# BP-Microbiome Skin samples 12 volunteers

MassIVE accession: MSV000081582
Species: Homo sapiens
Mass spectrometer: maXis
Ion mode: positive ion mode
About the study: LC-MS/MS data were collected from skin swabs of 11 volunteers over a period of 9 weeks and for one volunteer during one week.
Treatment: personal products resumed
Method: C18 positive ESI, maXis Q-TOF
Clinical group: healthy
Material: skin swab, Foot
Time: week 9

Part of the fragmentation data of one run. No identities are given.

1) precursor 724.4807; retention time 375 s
120.141:5 144.033:7 211.201:8 219.799:5 354.231:100 354.282:6 355.235:13 356.231:8 359.186:7 365.134:8 375.156:6 381.111:14 381.168:12 384.263:9 393.163:6 411.176:7 501.152:6 711.364:7

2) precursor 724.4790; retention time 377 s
148.987:9 163.076:9 211.202:16 318.220:9 354.230:100 355.235:20 356.225:15 359.186:9 365.134:28 381.110:44 381.170:23 382.114:12 382.171:16 382.294:9 383.109:13 388.267:9 439.146:10 521.342:9

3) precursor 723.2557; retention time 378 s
191.114:14 236.128:13 237.167:15 354.235:55 355.234:23 364.058:16 365.138:17 377.227:13 378.235:14 381.110:100 381.166:60 382.112:41 383.114:20 384.167:16 415.227:15 715.027:14 721.446:14 721.527:20

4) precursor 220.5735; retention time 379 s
105.033:20 111.084:3 128.947:16 130.896:15 136.126:27 149.096:22 160.993:36 163.073:19 180.026:22 197.007:5 209.064:100 215.024:47 219.016:19 219.045:15

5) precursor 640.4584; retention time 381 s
127.147:11 146.094:13 148.990:10 190.112:13 229.805:12 254.200:13 302.992:12 312.221:100 313.226:10 331.242:10 355.135:11 363.277:10 365.135:11 369.227:12 436.334:12 452.324:16 493.796:10 587.436:9

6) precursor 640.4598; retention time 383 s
97.099:36 109.102:35 143.073:34 163.080:32 163.152:37 167.106:33 176.039:32 183.063:38 295.694:35 312.221:100 313.220:38 323.244:32 330.338:35 339.160:44 339.201:29 353.276:34 365.136:69 468.060:32

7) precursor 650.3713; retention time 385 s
210.146:21 221.132:21 249.148:22 274.879:18 280.284:23 339.159:100 340.163:29 341.163:28 353.182:18 365.129:22 366.246:20 435.280:24 565.245:18 589.370:20 608.204:17 615.447:20 633.820:22 648.391:20

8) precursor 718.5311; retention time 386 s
135.105:30 144.143:38 149.130:31 155.177:29 169.104:32 184.071:34 329.244:34 337.194:37 359.189:36 367.205:32 387.258:31 425.326:34 426.294:29 455.368:46 493.323:32 592.317:40 682.447:30 718.530:100

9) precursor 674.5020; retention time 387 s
133.089:36 161.137:23 164.080:23 179.152:27 182.088:26 240.106:21 243.172:32 250.175:22 279.167:22 295.232:21 361.275:27 404.130:21 448.022:28 463.191:29 571.164:21 618.365:26 655.386:20 674.503:100

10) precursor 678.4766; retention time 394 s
162.100:22 175.115:18 184.073:18 191.103:17 206.103:17 209.116:20 247.175:18 247.203:18 261.230:19 281.229:20 291.229:30 308.777:21 363.205:19 455.424:18 600.461:17 619.295:20 645.449:20 678.475:100

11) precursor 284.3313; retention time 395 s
80.949:10 85.098:10 97.064:12 121.104:12 149.128:13 163.154:15 175.110:13 181.121:12 217.891:9 225.217:11 245.063:10 247.243:11 251.198:14 265.261:14 267.117:9 268.096:9 282.292:9 284.329:100

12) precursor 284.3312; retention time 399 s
97.101:8 114.094:11 135.146:3 136.072:8 154.087:14 169.173:12 204.101:5 208.217:6 213.869:1 216.956:5 221.051:8 227.202:7 247.239:8 251.153:3 251.226:5 265.252:8 270.059:4 284.329:100

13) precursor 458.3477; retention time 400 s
105.072:17 121.065:24 133.084:48 141.127:18 145.917:18 177.114:16 179.104:15 247.165:19 247.204:32 247.275:17 276.209:16 315.180:62 315.210:17 441.318:100 442.326:27 443.313:15 444.330:17 458.342:59

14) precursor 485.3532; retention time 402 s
95.088:31 102.065:28 109.100:29 124.081:28 133.093:61 199.125:29 203.176:29 221.138:39 257.247:48 340.315:29 359.216:28 384.233:44 392.735:39 393.242:28 425.522:27 468.330:33 476.835:100 479.884:31

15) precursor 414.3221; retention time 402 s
116.963:24 121.065:34 123.116:23 147.079:24 151.096:27 163.073:23 164.990:27 199.100:25 205.077:23 220.929:26 271.155:78 272.155:25 283.265:100 358.402:24 397.298:72 397.369:26 398.299:28 405.262:23

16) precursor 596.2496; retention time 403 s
105.034:26 149.059:65 163.077:100 163.115:32 187.117:28 193.089:29 270.896:29 275.166:27 325.231:37 341.100:46 369.208:28 399.158:27 401.166:29 423.270:27 449.272:29 494.308:32 530.331:28 594.438:27

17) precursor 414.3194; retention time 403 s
89.062:50 122.068:54 157.104:46 220.941:35 228.994:44 232.131:45 241.090:41 271.157:100 283.261:57 334.229:40 345.809:61 359.211:40 394.303:43 397.182:39 397.296:58 397.777:41 412.388:46 414.324:35

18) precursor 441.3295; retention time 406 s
89.059:31 133.085:100 177.111:55 199.122:31 221.141:41 222.143:38 230.130:38 230.178:40 243.148:34 287.179:49 301.275:31 340.208:29 349.216:55 363.258:30 387.120:31 432.815:64 433.310:30 435.284:34

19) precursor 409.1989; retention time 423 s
123.145:11 124.080:11 133.084:8 143.006:8 174.975:10 217.158:8 221.938:8 223.130:10 239.171:11 239.242:7 248.145:8 263.194:8 277.171:7 318.199:7 353.163:9 362.304:8 393.325:11 409.200:100

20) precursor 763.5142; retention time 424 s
237.143:21 239.232:26 283.263:20 309.280:19 351.246:19 368.795:21 382.261:100 383.266:20 384.259:28 387.210:24 407.161:27 409.190:22 465.161:19 531.256:19 613.432:20 713.502:27 760.562:19 761.470:22

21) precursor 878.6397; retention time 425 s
87.043:27 89.061:27 125.136:29 133.088:47 159.104:29 177.112:51 221.137:32 271.260:25 279.151:27 283.191:34 303.944:27 409.202:49 477.300:25 607.171:28 805.595:34 809.584:33 875.467:47 878.640:100

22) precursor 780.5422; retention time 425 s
133.088:11 140.071:10 181.124:10 263.197:10 277.218:10 308.969:12 311.269:9 323.265:8 324.084:12 337.096:10 382.263:100 383.264:23 387.221:11 462.306:14 477.257:9 601.107:8 714.368:9 752.459:10

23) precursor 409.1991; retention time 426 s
103.037:17 116.052:13 127.906:12 140.076:20 166.090:15 172.993:13 188.114:17 221.145:10 239.239:13 240.239:11 266.276:12 283.259:11 349.296:14 355.885:13 365.812:11 377.215:13 394.355:12 409.199:100

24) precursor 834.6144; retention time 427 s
89.059:44 133.085:55 175.125:46 184.211:58 205.142:50 241.149:45 315.287:47 367.983:58 381.202:44 409.201:67 425.178:59 433.287:53 453.224:86 484.130:45 627.420:46 645.883:57 831.776:57 834.618:100

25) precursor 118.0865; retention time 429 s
82.013:28 118.086:100

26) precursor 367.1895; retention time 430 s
95.038:3 101.021:3 111.115:31 123.120:25 142.940:51 144.855:22 144.938:18 250.206:16 273.293:29 301.216:20 312.126:26 321.741:24 330.193:18 348.309:27 365.133:26 365.212:25 365.246:30 367.188:100

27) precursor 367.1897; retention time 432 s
142.938:78 152.146:34 183.106:29 189.009:29 201.937:37 202.042:43 206.245:38 212.235:35 213.044:33 244.196:34 285.138:30 303.179:30 309.144:30 310.295:38 321.167:30 339.167:44 365.303:34 367.190:100

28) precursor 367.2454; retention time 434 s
101.056:19 111.042:15 126.968:22 159.027:20 221.148:19 264.938:20 265.106:17 267.140:24 305.148:21 309.176:26 337.173:26 341.916:23 344.258:20 346.168:24 365.137:29 365.179:21 365.264:20 367.247:100

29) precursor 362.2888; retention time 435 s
90.066:18 105.032:22 109.104:18 127.112:48 139.111:19 161.018:31 163.078:64 164.087:27 201.150:100 309.210:27 316.984:26 327.209:18 343.233:17 344.177:27 344.217:16 347.248:17 351.130:18 360.369:25

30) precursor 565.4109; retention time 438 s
89.058:26 133.085:49 148.934:26 149.096:26 221.140:28 254.152:42 305.742:33 339.707:33 349.790:30 350.285:29 458.785:30 461.788:30 556.890:58 556.948:37 557.399:100 557.995:27 558.887:30 563.323:30
